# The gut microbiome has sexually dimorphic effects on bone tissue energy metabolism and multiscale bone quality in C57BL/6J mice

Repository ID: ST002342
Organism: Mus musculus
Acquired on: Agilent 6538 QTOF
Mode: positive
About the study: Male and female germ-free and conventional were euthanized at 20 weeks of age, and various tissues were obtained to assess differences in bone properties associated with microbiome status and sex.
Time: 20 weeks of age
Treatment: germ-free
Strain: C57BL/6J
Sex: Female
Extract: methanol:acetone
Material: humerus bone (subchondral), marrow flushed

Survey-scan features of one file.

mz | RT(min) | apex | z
237.987 | 7.04 | 3.5e3 | -
212.140 | 7.04 | 3.3e3 | -
580.281 | 7.04 | 2.9e3 | -
148.529 | 7.04 | 2.7e3 | -
124.241 | 7.04 | 2.2e3 | -
305.148 | 7.04 | 1.8e3 | -
124.326 | 7.04 | 1.7e3 | -
273.661 | 7.11 | 5.7e3 | -
274.669 | 7.11 | 4.7e3 | -
425.224 | 7.11 | 3.1e3 | -
623.864 | 7.11 | 3.1e3 | -
468.303 | 7.11 | 3.0e3 | -
121.086 | 7.11 | 2.7e3 | -
102.088 | 7.11 | 1.8e3 | -
193.928 | 7.13 | 3.0e3 | -
124.249 | 7.13 | 1.9e3 | -
506.353 | 7.15 | 5.7e3 | -
217.103 | 7.15 | 4.1e3 | -
122.141 | 7.15 | 1.8e3 | -
268.638 | 7.18 | 4.9e3 | -
182.958 | 7.18 | 2.2e3 | -
124.191 | 7.18 | 1.9e3 | -
110.005 | 7.20 | 5.5e3 | -
120.964 | 7.20 | 4.5e3 | -
123.154 | 7.20 | 2.2e3 | -
217.097 | 7.24 | 4.3e3 | -
305.154 | 7.24 | 2.4e3 | -
220.860 | 7.27 | 2.9e3 | -
116.947 | 7.29 | 3.6e3 | -
102.940 | 7.29 | 2.8e3 | -
125.960 | 7.29 | 2.1e3 | -
648.352 | 7.31 | 6.2e3 | 2
120.968 | 7.31 | 4.6e3 | -
439.900 | 7.31 | 3.0e3 | -
124.338 | 7.31 | 1.5e3 | -
234.880 | 7.31 | 1.4e3 | -
149.935 | 7.34 | 2.3e3 | -
194.932 | 7.34 | 2.2e3 | -
172.938 | 7.34 | 2.2e3 | -
124.311 | 7.34 | 1.4e3 | -
116.951 | 7.36 | 2.9e3 | -
124.303 | 7.36 | 1.4e3 | -
217.097 | 7.38 | 3.9e3 | -
197.891 | 7.38 | 2.4e3 | -
257.242 | 7.38 | 2.0e3 | -
426.315 | 7.38 | 2.0e3 | -
220.932 | 7.40 | 2.5e3 | -
295.188 | 7.40 | 2.0e3 | -
126.089 | 7.40 | 2.0e3 | -
124.229 | 7.40 | 1.6e3 | -
132.928 | 7.40 | 1.6e3 | -
113.939 | 7.43 | 4.4e3 | -
217.103 | 7.43 | 4.3e3 | -
162.123 | 7.43 | 3.0e3 | -
308.841 | 7.43 | 1.5e3 | -
178.884 | 7.47 | 3.6e3 | -
198.125 | 7.47 | 2.4e3 | -
139.984 | 7.47 | 2.0e3 | -
232.886 | 7.49 | 2.8e3 | -
262.918 | 7.49 | 1.7e3 | -
334.841 | 7.49 | 1.5e3 | -
670.365 | 7.52 | 4.3e3 | -
133.964 | 7.52 | 2.9e3 | -
124.160 | 7.52 | 2.7e3 | -
226.152 | 7.52 | 2.3e3 | -
220.854 | 7.54 | 3.7e3 | -
175.118 | 7.54 | 3.4e3 | -
150.933 | 7.54 | 1.8e3 | -
124.276 | 7.54 | 1.4e3 | -
256.902 | 7.56 | 2.9e3 | -
131.959 | 7.56 | 2.7e3 | -
221.874 | 7.56 | 2.5e3 | -
162.939 | 7.56 | 2.1e3 | -
142.974 | 7.58 | 6.0e3 | -
125.964 | 7.58 | 2.2e3 | -
158.959 | 7.58 | 1.4e3 | -
204.884 | 7.61 | 6.2e3 | -
141.953 | 7.61 | 5.6e3 | -
193.923 | 7.61 | 3.0e3 | -
104.954 | 7.61 | 2.4e3 | -
101.990 | 7.61 | 2.3e3 | -
136.057 | 7.61 | 1.8e3 | -
159.965 | 7.61 | 1.7e3 | -
129.929 | 7.61 | 1.4e3 | -
288.918 | 7.65 | 2.6e3 | -
194.932 | 7.65 | 2.0e3 | -
124.202 | 7.65 | 1.7e3 | -
220.880 | 7.68 | 4.4e3 | -
292.875 | 7.68 | 1.9e3 | -
1259.928 | 7.68 | 1.6e3 | -
469.252 | 7.70 | 4.0e3 | 3
318.871 | 7.70 | 3.0e3 | -
692.378 | 7.70 | 2.6e3 | -
220.932 | 7.72 | 2.4e3 | -
282.902 | 7.72 | 2.3e3 | -
334.841 | 7.72 | 2.1e3 | -
220.860 | 7.74 | 3.5e3 | -
324.886 | 7.74 | 2.0e3 | -
206.885 | 7.74 | 1.7e3 | -
113.935 | 7.77 | 4.2e3 | -
116.947 | 7.77 | 2.5e3 | -
159.965 | 7.77 | 1.5e3 | -
140.915 | 7.79 | 4.9e3 | -
166.128 | 7.79 | 3.9e3 | -
123.007 | 7.79 | 2.6e3 | -
305.154 | 7.81 | 2.1e3 | -
116.951 | 7.83 | 2.9e3 | -
111.940 | 7.86 | 6.4e3 | -
231.905 | 7.86 | 5.8e3 | -
120.964 | 7.86 | 5.0e3 | -
100.928 | 7.86 | 3.6e3 | -
292.869 | 7.86 | 2.2e3 | -
130.998 | 7.86 | 2.1e3 | -
335.860 | 7.86 | 1.7e3 | -
124.225 | 7.86 | 1.4e3 | -
123.027 | 7.86 | 1.3e3 | -
205.905 | 7.88 | 4.3e3 | -
483.927 | 7.88 | 3.9e3 | -
149.935 | 7.88 | 2.4e3 | -
144.923 | 7.88 | 1.8e3 | -
131.959 | 7.88 | 1.8e3 | -
703.569 | 7.88 | 1.5e3 | -
172.856 | 7.88 | 1.4e3 | -
162.939 | 7.90 | 2.1e3 | -
124.245 | 7.90 | 1.6e3 | -
124.214 | 7.90 | 1.6e3 | -
248.893 | 7.93 | 3.4e3 | -
112.976 | 7.93 | 1.5e3 | -
110.067 | 7.97 | 6.3e3 | -
292.875 | 7.97 | 1.4e3 | -
124.311 | 7.97 | 1.3e3 | -
125.984 | 7.99 | 4.0e3 | -
295.188 | 7.99 | 2.1e3 | -
124.183 | 8.02 | 2.0e3 | -
100.939 | 8.02 | 1.9e3 | -
282.897 | 8.02 | 1.8e3 | -
115.960 | 8.06 | 5.3e3 | -
197.891 | 8.06 | 2.4e3 | -
220.932 | 8.06 | 1.8e3 | -
134.891 | 8.11 | 5.9e3 | -
201.883 | 8.11 | 3.7e3 | -
305.148 | 8.11 | 2.0e3 | -
438.194 | 8.11 | 2.0e3 | -
141.957 | 8.13 | 5.9e3 | -
174.143 | 8.13 | 2.7e3 | -
130.155 | 8.13 | 2.1e3 | -
161.977 | 8.13 | 1.6e3 | -
107.947 | 8.15 | 6.1e3 | -
292.869 | 8.15 | 2.0e3 | -
124.202 | 8.15 | 1.5e3 | -
124.191 | 8.15 | 1.5e3 | -
139.984 | 8.15 | 1.5e3 | -
122.141 | 8.15 | 1.4e3 | -
160.982 | 8.18 | 4.5e3 | -
128.956 | 8.18 | 3.6e3 | -
125.960 | 8.18 | 1.9e3 | -
220.880 | 8.20 | 3.9e3 | -
113.939 | 8.20 | 3.6e3 | -
105.940 | 8.20 | 2.3e3 | -
158.946 | 8.20 | 1.8e3 | -
124.253 | 8.20 | 1.5e3 | -
174.874 | 8.22 | 4.1e3 | -
214.136 | 8.22 | 2.5e3 | -
194.932 | 8.22 | 1.9e3 | -
162.939 | 8.22 | 1.3e3 | -
166.133 | 8.24 | 2.8e3 | -
513.610 | 8.24 | 2.4e3 | -
139.117 | 8.24 | 2.3e3 | -
220.927 | 8.24 | 1.8e3 | -
221.874 | 8.24 | 1.7e3 | -
138.965 | 8.24 | 1.7e3 | -
234.880 | 8.24 | 1.3e3 | -
124.163 | 8.27 | 2.3e3 | -
124.280 | 8.27 | 1.3e3 | -
108.957 | 8.29 | 5.2e3 | -
144.923 | 8.29 | 2.1e3 | -
226.948 | 8.29 | 1.9e3 | -
272.873 | 8.29 | 1.5e3 | -
149.935 | 8.31 | 2.0e3 | -
282.897 | 8.31 | 1.7e3 | -
124.241 | 8.31 | 1.3e3 | -
246.857 | 8.33 | 2.7e3 | -
324.886 | 8.33 | 2.0e3 | -
111.965 | 8.33 | 1.9e3 | -
118.964 | 8.33 | 1.8e3 | -
130.998 | 8.33 | 1.4e3 | -
124.311 | 8.33 | 1.2e3 | -
123.027 | 8.33 | 1.1e3 | -
193.923 | 8.36 | 3.6e3 | -
102.940 | 8.36 | 2.8e3 | -
141.953 | 8.38 | 5.6e3 | -
175.915 | 8.40 | 4.8e3 | -
159.965 | 8.40 | 2.4e3 | -
220.854 | 8.40 | 2.1e3 | -
213.886 | 8.40 | 1.5e3 | -
123.962 | 8.42 | 6.3e3 | -
111.940 | 8.42 | 5.4e3 | -
527.951 | 8.42 | 3.2e3 | 3
124.160 | 8.42 | 2.3e3 | -
161.101 | 8.42 | 1.9e3 | -
124.175 | 8.42 | 1.8e3 | -
161.981 | 8.42 | 1.4e3 | -
1221.972 | 8.42 | 1.1e3 | -
220.860 | 8.45 | 2.3e3 | -
438.194 | 8.45 | 1.6e3 | -
234.902 | 8.45 | 1.3e3 | -
217.103 | 8.47 | 4.5e3 | -
126.089 | 8.47 | 1.8e3 | -
245.095 | 8.47 | 1.4e3 | -
437.183 | 8.49 | 4.8e3 | -
104.954 | 8.49 | 2.0e3 | -
102.937 | 8.52 | 2.1e3 | -
126.997 | 8.54 | 1.3e3 | -
186.898 | 8.54 | 1.3e3 | -
110.941 | 8.56 | 4.1e3 | -
226.158 | 8.56 | 1.9e3 | -
453.164 | 8.58 | 4.5e3 | -
177.955 | 8.58 | 1.6e3 | -
124.183 | 8.58 | 1.4e3 | -
542.627 | 8.61 | 2.6e3 | -
124.163 | 8.61 | 2.3e3 | -
133.964 | 8.61 | 2.0e3 | -
135.923 | 8.61 | 1.7e3 | -
120.964 | 8.63 | 6.4e3 | -
174.148 | 8.63 | 2.2e3 | -
123.054 | 8.63 | 1.4e3 | -
282.856 | 8.65 | 1.5e3 | -
193.928 | 8.67 | 3.8e3 | -
220.932 | 8.67 | 2.0e3 | -
126.089 | 8.70 | 1.7e3 | -
213.886 | 8.70 | 1.6e3 | -
193.972 | 8.70 | 1.4e3 | -
111.943 | 8.72 | 6.2e3 | -
115.960 | 8.72 | 4.7e3 | -
158.946 | 8.72 | 2.4e3 | -
158.959 | 8.72 | 1.9e3 | -
215.119 | 8.72 | 1.7e3 | -
125.964 | 8.74 | 1.9e3 | -
305.154 | 8.74 | 1.6e3 | -
152.901 | 8.77 | 4.3e3 | -
113.939 | 8.77 | 3.6e3 | -
557.636 | 8.77 | 2.6e3 | -
100.932 | 8.77 | 2.1e3 | -
214.141 | 8.77 | 1.7e3 | -
172.856 | 8.77 | 1.3e3 | -
125.960 | 8.79 | 2.1e3 | -
178.889 | 8.79 | 1.6e3 | -
122.141 | 8.79 | 1.3e3 | -
124.342 | 8.79 | 9.8e2 | -
272.873 | 8.81 | 2.2e3 | -
172.861 | 8.81 | 1.9e3 | -
124.229 | 8.81 | 1.3e3 | -
115.956 | 8.86 | 4.7e3 | -
454.164 | 8.86 | 1.8e3 | -
194.932 | 8.86 | 1.6e3 | -
1559.913 | 8.86 | 1.4e3 | -
144.923 | 8.86 | 1.4e3 | -
282.897 | 8.86 | 1.3e3 | -
141.953 | 8.88 | 5.0e3 | -
437.190 | 8.88 | 4.9e3 | -
128.956 | 8.88 | 2.4e3 | -
110.956 | 8.90 | 2.1e3 | -
220.932 | 8.90 | 1.6e3 | -
108.961 | 8.92 | 5.0e3 | -
100.928 | 8.92 | 2.7e3 | -
149.935 | 8.92 | 1.6e3 | -
571.976 | 8.95 | 2.8e3 | -
130.998 | 8.95 | 2.0e3 | -
123.054 | 8.95 | 1.6e3 | -
241.877 | 8.95 | 1.6e3 | -
104.954 | 8.95 | 1.3e3 | -
178.884 | 8.97 | 2.2e3 | -
245.095 | 8.99 | 1.9e3 | -
139.117 | 8.99 | 1.7e3 | -
1559.903 | 8.99 | 1.3e3 | -
102.053 | 8.99 | 1.3e3 | -
234.902 | 8.99 | 1.3e3 | -
175.118 | 9.04 | 1.5e3 | -
262.918 | 9.06 | 1.6e3 | -
221.874 | 9.06 | 1.5e3 | -
124.163 | 9.08 | 1.9e3 | -
124.241 | 9.08 | 1.1e3 | -
114.088 | 9.11 | 1.4e3 | -
174.143 | 9.13 | 2.9e3 | -
132.899 | 9.13 | 1.4e3 | -
124.183 | 9.13 | 1.4e3 | -
437.190 | 9.15 | 4.7e3 | -
128.960 | 9.15 | 2.4e3 | -
160.947 | 9.15 | 1.9e3 | -
126.997 | 9.15 | 1.6e3 | -
126.089 | 9.15 | 1.1e3 | -
1221.968 | 9.15 | 1.1e3 | -
453.164 | 9.17 | 3.1e3 | -
128.948 | 9.17 | 2.3e3 | -
130.998 | 9.17 | 1.5e3 | -
125.960 | 9.20 | 1.7e3 | -
102.053 | 9.20 | 1.1e3 | -
141.957 | 9.22 | 4.4e3 | -
177.955 | 9.22 | 1.8e3 | -
111.965 | 9.24 | 1.8e3 | -
172.856 | 9.24 | 1.8e3 | -
120.903 | 9.24 | 1.7e3 | -
104.104 | 9.26 | 4.0e3 | -
246.857 | 9.26 | 1.9e3 | -
226.152 | 9.26 | 1.7e3 | -
115.956 | 9.29 | 5.5e3 | -
166.128 | 9.29 | 2.5e3 | -
174.148 | 9.29 | 2.0e3 | -
193.972 | 9.29 | 1.3e3 | -
111.940 | 9.31 | 4.3e3 | -
305.154 | 9.31 | 1.9e3 | -
197.891 | 9.31 | 1.6e3 | -
243.936 | 9.31 | 1.4e3 | -
131.959 | 9.33 | 1.2e3 | -
141.953 | 9.36 | 5.4e3 | -
141.933 | 9.36 | 1.9e3 | -
161.977 | 9.36 | 1.6e3 | -
124.163 | 9.38 | 1.9e3 | -
118.964 | 9.38 | 1.2e3 | -
115.960 | 9.40 | 3.9e3 | -
324.892 | 9.40 | 1.1e3 | -
236.851 | 9.42 | 2.8e3 | -
108.957 | 9.45 | 4.9e3 | -
204.884 | 9.47 | 4.6e3 | -
162.123 | 9.49 | 2.4e3 | -
110.067 | 9.49 | 2.2e3 | -
159.965 | 9.49 | 1.6e3 | -
200.852 | 9.49 | 1.3e3 | -
115.956 | 9.51 | 4.1e3 | -
193.923 | 9.54 | 3.1e3 | -
158.959 | 9.56 | 1.9e3 | -
282.856 | 9.56 | 1.4e3 | -
217.103 | 9.58 | 5.3e3 | -
102.940 | 9.58 | 2.0e3 | -
161.977 | 9.58 | 1.8e3 | -
113.939 | 9.61 | 2.4e3 | -
130.998 | 9.61 | 2.0e3 | -
142.945 | 9.61 | 1.7e3 | -
125.960 | 9.61 | 1.6e3 | -
132.899 | 9.61 | 1.1e3 | -
437.183 | 9.63 | 3.6e3 | -
172.861 | 9.63 | 1.5e3 | -
198.125 | 9.63 | 1.3e3 | -
213.886 | 9.67 | 2.0e3 | -
194.932 | 9.67 | 1.6e3 | -
111.943 | 9.72 | 3.8e3 | -
108.961 | 9.72 | 3.7e3 | -
204.889 | 9.72 | 2.2e3 | -
132.063 | 9.72 | 1.6e3 | -
243.888 | 9.72 | 1.4e3 | -
234.902 | 9.76 | 1.4e3 | -
282.902 | 9.76 | 9.0e2 | -
120.964 | 9.79 | 4.9e3 | -
123.135 | 9.79 | 2.4e3 | -
102.053 | 9.81 | 1.9e3 | -
126.965 | 9.88 | 4.5e3 | -
174.143 | 9.88 | 2.9e3 | -
113.935 | 9.88 | 2.7e3 | -
1559.911 | 9.88 | 1.7e3 | -
116.947 | 9.90 | 1.4e3 | -
166.133 | 9.92 | 2.4e3 | -
128.948 | 9.92 | 2.3e3 | -
131.959 | 9.92 | 1.4e3 | -
200.852 | 9.92 | 1.3e3 | -
285.271 | 9.92 | 1.3e3 | -
124.163 | 9.95 | 1.6e3 | -
453.157 | 9.97 | 2.0e3 | -
256.902 | 9.97 | 2.0e3 | -
100.939 | 9.97 | 1.5e3 | -
111.965 | 9.97 | 1.3e3 | -
123.054 | 9.97 | 1.2e3 | -
128.960 | 9.99 | 2.1e3 | -
124.346 | 9.99 | 8.6e2 | -
120.964 | 10.01 | 3.6e3 | -
133.924 | 10.01 | 3.3e3 | -
124.183 | 10.01 | 1.0e3 | -
113.935 | 10.04 | 2.0e3 | -
113.939 | 10.06 | 2.3e3 | -
116.970 | 10.06 | 1.4e3 | -
243.936 | 10.06 | 1.2e3 | -
177.955 | 10.08 | 1.4e3 | -
120.907 | 10.10 | 1.3e3 | -
124.202 | 10.13 | 1.1e3 | -
438.187 | 10.15 | 1.4e3 | -
116.947 | 10.15 | 1.4e3 | -
226.152 | 10.17 | 1.7e3 | -
100.932 | 10.17 | 1.7e3 | -
118.964 | 10.17 | 1.1e3 | -
141.957 | 10.20 | 4.1e3 | -
226.948 | 10.20 | 2.2e3 | -
130.155 | 10.20 | 2.0e3 | -
301.134 | 10.20 | 1.3e3 | -
120.903 | 10.20 | 9.8e2 | -
245.095 | 10.22 | 1.9e3 | -
193.972 | 10.22 | 1.5e3 | -
282.902 | 10.22 | 1.3e3 | -
111.965 | 10.22 | 1.1e3 | -
124.175 | 10.22 | 1.1e3 | -
126.961 | 10.24 | 3.7e3 | -
172.861 | 10.24 | 1.8e3 | -
